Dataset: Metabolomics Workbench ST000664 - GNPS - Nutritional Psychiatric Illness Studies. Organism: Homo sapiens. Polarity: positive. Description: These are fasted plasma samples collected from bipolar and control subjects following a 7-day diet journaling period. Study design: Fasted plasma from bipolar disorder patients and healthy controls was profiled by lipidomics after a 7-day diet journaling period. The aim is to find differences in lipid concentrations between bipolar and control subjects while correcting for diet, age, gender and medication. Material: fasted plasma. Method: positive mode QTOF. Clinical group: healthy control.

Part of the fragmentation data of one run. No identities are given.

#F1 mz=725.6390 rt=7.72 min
59.063 508
59.069 66
542.495 602
553.346 101
608.377 425
609.408 743
665.448 666
665.485 999

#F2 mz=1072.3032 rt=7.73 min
266.995 25
281.052 50
341.022 43
355.072 113
359.029 19
371.100 156
371.134 10
415.042 19
429.083 107
445.122 79
503.096 21
503.117 18
503.141 9
519.132 14
577.136 25
1037.232 24
1037.270 48
1072.305 999

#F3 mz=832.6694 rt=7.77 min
184.074 112
446.349 7
517.847 8
612.606 34
613.603 8
630.619 37
649.516 7
652.636 7
691.582 18
773.493 9
773.515 8
774.634 704
803.116 41
803.629 12
830.005 8
832.657 999

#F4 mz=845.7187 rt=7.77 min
184.074 202
769.657 13
785.145 10
787.664 999
845.715 149

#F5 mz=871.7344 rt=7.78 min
184.074 187
795.674 16
811.076 13
813.680 999
871.733 132

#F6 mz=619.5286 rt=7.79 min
55.059 11
263.265 34
337.277 29
339.295 75
447.406 15
515.004 16
527.456 16
527.468 56
527.490 31
529.312 8
545.475 25
545.495 17
601.522 482
619.525 999

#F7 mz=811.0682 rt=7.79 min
146.982 27
184.074 268
587.593 18
626.579 69
626.607 30
627.587 667
628.574 30
628.603 28
652.594 19
750.576 124
751.576 999
752.553 19
752.588 85
776.583 21
787.682 85
808.549 26
808.597 24

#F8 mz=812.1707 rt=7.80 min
184.073 812
626.591 126
627.570 46
627.595 73
628.582 68
652.591 117
653.599 111
750.575 145
751.587 128
752.586 124
753.564 50
776.593 174
777.581 137
787.666 638
788.669 551
809.651 999
810.651 848
812.163 302

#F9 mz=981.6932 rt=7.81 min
184.074 153
787.599 25
787.667 999
981.693 238

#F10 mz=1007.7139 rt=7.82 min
184.073 132
813.683 999
1007.706 233

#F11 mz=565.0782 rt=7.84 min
116.969 30
195.036 236
268.951 29
295.001 15
310.998 47
329.006 111
353.043 30
371.054 999
565.084 83

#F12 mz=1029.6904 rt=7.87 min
652.600 42
776.590 124
835.664 999
1029.692 172

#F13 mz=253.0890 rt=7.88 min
59.063 425
88.937 26
114.952 28
116.969 679
134.979 52
152.988 26
195.036 999
253.090 125

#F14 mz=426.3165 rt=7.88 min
104.110 18
118.923 38
162.946 193
180.959 15
184.068 25
222.017 85
240.029 41
242.144 19
262.251 101
264.269 56
381.147 30
396.782 27
406.343 24
409.346 14
411.309 12
417.314 240
417.349 15
426.320 999

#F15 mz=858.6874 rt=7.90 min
184.073 123
195.036 13
473.365 11
799.555 12
800.651 999
858.689 211

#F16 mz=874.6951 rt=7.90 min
184.073 443
815.584 30
815.701 29
816.656 999
843.641 22
844.651 14

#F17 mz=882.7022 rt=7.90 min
184.073 102
824.651 999
882.696 192

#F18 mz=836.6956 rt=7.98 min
184.073 25
652.598 85
653.601 516
776.586 105
777.595 999
833.987 30

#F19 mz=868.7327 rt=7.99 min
59.063 47
184.072 454
185.075 29
238.999 32
612.614 27
630.606 75
630.635 25
791.606 41
792.664 111
808.484 31
808.521 68
808.674 66
808.706 67
810.598 999
810.660 58
823.663 31
837.650 26
838.650 26

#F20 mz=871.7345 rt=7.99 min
184.073 166
795.669 12
811.648 20
813.681 999
871.733 158

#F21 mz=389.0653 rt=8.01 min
116.968 292
134.978 42
152.991 17
195.036 999
329.005 10
371.053 208
389.067 67

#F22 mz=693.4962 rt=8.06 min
264.269 21
295.195 129
313.205 35
321.209 584
335.222 20
339.218 78
369.229 23
377.233 123
377.255 19
395.246 30
573.441 17
573.471 20
576.570 61
577.456 22
594.589 16
633.471 999
691.340 35
693.487 702

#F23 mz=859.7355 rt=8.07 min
184.073 183
801.681 999
859.726 263

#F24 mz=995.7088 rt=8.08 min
184.073 136
401.187 28
801.680 999
935.629 14
995.713 202

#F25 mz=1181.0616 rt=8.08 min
313.274 246
339.289 224
551.498 679
569.508 58
577.516 684
586.532 205
595.523 117
612.551 999
801.665 11
824.690 15
831.648 16
1181.059 233

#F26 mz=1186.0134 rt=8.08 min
591.493 409
617.510 999
1186.009 394

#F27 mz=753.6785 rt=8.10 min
59.063 112
295.192 53
321.208 195
339.218 26
362.281 16
377.235 68
392.310 12
577.443 13
592.518 37
617.499 17
633.480 485
634.464 22
691.404 13
691.431 18
691.470 13
693.495 999
694.496 101
751.215 22

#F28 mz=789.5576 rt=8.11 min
116.969 51
134.980 12
184.073 392
185.077 54
186.077 20
195.036 999
729.426 11
771.656 12

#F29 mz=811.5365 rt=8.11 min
184.074 277
185.076 16
217.019 438
250.255 12
262.255 92
263.257 61
612.617 16
613.613 59
615.616 15
617.512 999
628.598 13
630.621 49
631.623 265
649.625 18
649.650 12
670.623 14
752.579 38
793.672 713

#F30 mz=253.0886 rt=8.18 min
59.064 453
88.938 32
114.953 33
116.969 814
134.980 66
152.990 32
195.037 999
253.090 115

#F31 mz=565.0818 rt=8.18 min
116.970 33
195.037 283
268.952 33
295.001 15
311.000 46
329.008 108
353.043 31
371.054 999
565.082 81

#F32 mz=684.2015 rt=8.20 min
73.047 6
147.067 17
207.033 22
221.083 37
267.007 11
281.050 32
295.101 19
324.994 7
341.018 150
355.069 106
355.795 9
359.027 14
400.966 5
400.990 13
429.087 245
474.993 7
682.021 6
684.198 999

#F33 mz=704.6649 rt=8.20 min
59.063 105
184.074 23
185.073 5
262.254 14
627.003 15
628.598 31
646.608 8
669.575 6
669.619 5
702.334 10
704.663 999

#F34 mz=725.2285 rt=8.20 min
59.062 54
195.033 58
324.897 150
427.013 584
445.018 132
448.979 53
448.994 18
449.009 53
542.481 58
603.012 232
603.034 294
621.041 999
621.113 21
643.535 462
664.997 129
665.018 215
666.444 65
725.236 553

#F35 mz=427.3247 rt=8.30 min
118.920 17
136.931 24
162.947 176
180.961 15
184.075 22
222.019 25
232.993 32
240.024 22
262.995 14
264.269 98
295.208 11
322.204 11
344.979 24
376.386 12
410.275 15
412.329 26
418.324 247
427.329 999

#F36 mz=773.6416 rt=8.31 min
184.072 43
264.268 52
392.391 31
614.624 303
632.629 999
664.586 11
712.591 44
755.629 127
773.648 927

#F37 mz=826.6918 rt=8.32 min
184.073 309
632.635 11
654.608 140
767.587 12
778.608 332
779.601 26
815.698 999
816.697 111

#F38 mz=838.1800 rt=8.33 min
146.981 17
654.614 688
655.617 420
778.607 999
779.610 897
836.003 19
838.183 122

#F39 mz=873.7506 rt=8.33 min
184.073 170
815.698 999
873.748 151

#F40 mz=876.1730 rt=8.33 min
184.073 844
556.344 84
654.623 83
778.610 136
779.591 69
779.625 95
815.676 97
816.584 113
817.704 977
817.765 103
818.696 113
837.671 268
837.721 123
838.689 499
845.665 125
846.165 435
873.857 91
876.173 999

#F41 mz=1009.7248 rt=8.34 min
184.073 127
815.700 999
1009.724 245

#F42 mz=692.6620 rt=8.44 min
59.063 102
195.032 10
262.257 15
280.265 13
369.349 23
577.494 19
577.523 25
595.249 11
616.599 13
619.523 43
634.624 12
674.628 23
674.660 20
674.673 35
675.578 12
675.655 15
675.703 12
692.664 999

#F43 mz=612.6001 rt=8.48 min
123.122 11
257.248 21
264.274 57
265.249 13
313.270 431
313.317 14
339.291 567
357.063 20
456.999 44
577.517 999
579.533 133
579.568 19
579.699 31
594.578 13
595.482 19
595.530 43
595.552 19
595.618 13

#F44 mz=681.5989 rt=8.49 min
59.063 43
265.265 17
267.272 19
341.303 135
397.343 12
415.345 14
496.250 13
496.272 50
551.309 15
552.309 22
552.333 96
608.390 111
619.500 19
619.529 86
663.645 40
664.452 442
664.578 15
681.594 999

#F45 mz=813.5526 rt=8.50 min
184.073 522
217.018 724
264.268 32
265.270 24
615.623 16
617.636 15
619.524 999
633.630 75
672.633 19
795.681 185
811.083 12
813.547 550

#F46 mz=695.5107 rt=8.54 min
295.194 115
313.206 20
323.224 178
341.237 30
351.219 16
369.232 12
379.250 23
408.253 7
575.462 15
579.461 10
579.499 7
579.533 16
580.534 605
635.489 426
653.497 13
678.504 9
695.512 999

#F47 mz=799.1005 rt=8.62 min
59.063 32
217.018 599
393.035 28
411.047 999
587.059 50
605.073 333
781.085 15
799.099 184

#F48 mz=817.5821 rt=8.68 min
116.969 48
184.073 930
185.077 186
186.079 46
195.036 999
757.587 30
759.569 61
799.697 42

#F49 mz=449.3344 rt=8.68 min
59.063 999
116.964 88
165.017 21
195.038 448
196.040 216
196.052 91
197.064 23
213.191 24
237.077 50
244.832 102
253.091 155
254.100 195
254.996 377
255.198 26
431.233 101
449.329 259

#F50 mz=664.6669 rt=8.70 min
59.062 115
278.285 60
279.287 117
369.350 57
411.045 84
440.207 80
496.262 210
552.312 59
552.335 66
608.389 131
608.416 92
629.540 111
633.525 98
646.541 47
646.633 610
647.535 158
647.573 75
664.660 999

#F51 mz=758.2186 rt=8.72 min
147.066 18
184.073 625
281.048 150
299.063 24
341.012 79
355.070 91
415.034 80
429.087 117
453.522 47
454.527 23
503.105 96
581.576 24
690.622 25
698.478 22
741.204 24
758.218 999

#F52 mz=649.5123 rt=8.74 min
259.066 12
262.253 82
263.256 66
264.267 22
265.275 12
280.261 18
281.278 5
397.319 11
413.267 7
613.574 5
613.598 21
613.626 17
619.605 5
619.633 6
631.618 441
647.452 6
649.511 999

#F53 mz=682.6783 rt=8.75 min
59.063 129
265.271 57
369.361 18
440.208 21
497.257 19
497.277 23
552.323 34
553.315 29
553.333 17
609.393 88
609.428 29
619.617 142
624.630 34
637.615 63
637.645 17
647.569 59
665.456 321
682.680 999

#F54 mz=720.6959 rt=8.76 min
59.063 73
184.077 50
369.351 54
579.533 487
605.527 18
635.555 21
644.625 20
660.647 25
703.516 20
703.585 22
720.694 999

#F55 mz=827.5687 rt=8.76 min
184.073 105
217.017 617
494.413 14
633.542 940
633.622 21
659.599 29
723.494 17
723.530 20
747.494 14
765.557 18
767.541 14
767.612 48
768.571 42
769.588 14
783.557 14
809.653 36
825.031 15
827.574 999

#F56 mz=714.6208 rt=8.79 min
129.054 14
267.276 20
341.303 396
369.349 91
395.318 70
395.340 17
413.324 327
413.363 17
509.457 19
551.505 39
605.607 14
607.515 14
607.567 260
607.612 55
679.584 653
696.567 29
697.594 298
714.615 999

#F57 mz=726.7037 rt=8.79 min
59.065 87
88.079 93
100.109 85
195.042 158
369.351 82
390.278 112
439.366 89
453.371 181
543.477 165
579.529 136
611.522 210
667.466 73
667.521 256
685.429 297
685.455 241
708.681 75
709.630 113
726.695 999

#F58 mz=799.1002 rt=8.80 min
217.017 595
393.031 28
411.046 999
587.059 81
605.071 296
781.087 25
799.101 174

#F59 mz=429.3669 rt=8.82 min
116.969 73
163.111 48
165.092 146
177.090 22
191.104 67
195.035 173
205.120 56
235.064 32
235.075 20
237.092 28
248.962 23
268.954 34
310.992 21
329.000 35
353.042 29
371.054 374
383.332 147
429.372 999

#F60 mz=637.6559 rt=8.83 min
236.235 21
237.237 12
238.248 14
250.253 60
251.254 54
252.282 15
253.266 14
264.267 145
265.272 102
282.282 32
283.282 31
589.604 36
601.598 32
601.621 35
619.618 999

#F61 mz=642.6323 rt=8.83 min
267.269 29
285.278 23
340.219 18
341.305 999
605.622 14
607.562 879
625.576 72

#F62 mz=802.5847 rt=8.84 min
164.985 12
179.001 21
184.073 115
185.079 18
267.267 97
285.278 25
329.131 10
341.304 483
343.023 12
359.314 674
411.204 12
427.249 999
483.388 193
767.531 23
784.696 11
785.556 89
785.594 11
802.588 181

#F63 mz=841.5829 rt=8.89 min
184.073 12
217.017 619
647.556 999
661.671 14
823.714 14
823.743 13
841.576 820

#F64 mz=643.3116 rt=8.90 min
267.268 49
268.271 34
285.278 17
341.302 458
342.306 397
606.620 52
607.560 373
608.562 999
609.599 78
609.627 26
609.827 23
609.968 69
610.012 29
610.179 128
610.371 102
610.556 70
610.742 27
626.576 61

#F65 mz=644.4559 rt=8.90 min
267.268 15
268.271 20
341.305 206
342.308 335
343.311 231
607.566 107
608.566 220
609.567 999
610.605 22
610.834 18
610.975 16
611.187 67
611.562 14
627.580 51

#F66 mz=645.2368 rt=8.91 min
341.304 73
342.308 155
343.311 140
344.314 53
607.562 14
608.566 95
609.570 594
610.574 999
628.585 23

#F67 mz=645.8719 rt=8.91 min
341.305 40
342.308 107
343.312 127
344.314 61
608.568 97
609.571 50
610.572 999
628.582 29

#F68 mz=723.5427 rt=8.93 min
323.225 295
341.235 47
341.304 7
379.249 35
397.265 20
603.501 8
607.490 18
663.519 443
681.529 6
706.502 58
721.212 9
723.542 999

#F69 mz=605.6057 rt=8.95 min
59.063 33
195.038 86
217.017 999
218.022 117
264.267 44
265.278 25
271.205 51
279.120 68
297.128 27
335.176 176
411.047 641
412.046 266
570.328 37
587.629 28
588.389 47
588.404 28
588.496 28
605.609 337

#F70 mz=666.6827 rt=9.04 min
59.062 55
243.203 53
252.259 109
264.267 210
278.280 73
279.285 148
280.290 41
311.281 69
368.146 37
369.351 999
572.436 47
606.958 42
631.546 148
631.630 49
648.594 50
648.650 443
649.595 37
666.674 877

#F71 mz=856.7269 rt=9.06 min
184.073 999
217.018 68
603.040 96
662.569 92
752.540 51
761.501 732
773.544 485
791.548 555
821.597 192
839.567 52

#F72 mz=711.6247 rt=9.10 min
59.063 209
60.065 8
653.661 14
694.562 6
711.619 999

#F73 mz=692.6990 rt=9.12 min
59.063 113
339.297 5
369.351 15
370.366 10
371.355 7
517.473 8
577.506 19
577.531 6
581.217 5
632.575 8
634.653 25
657.568 44
674.640 18
674.674 7
675.680 7
690.478 7
692.703 999

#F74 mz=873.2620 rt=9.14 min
59.063 65
184.070 45
195.034 60
573.477 27
574.487 28
575.494 44
575.519 54
577.517 29
599.498 36
600.506 43
601.512 32
647.564 30
648.575 28
786.577 22
813.486 22
855.738 25
856.736 23
873.265 999
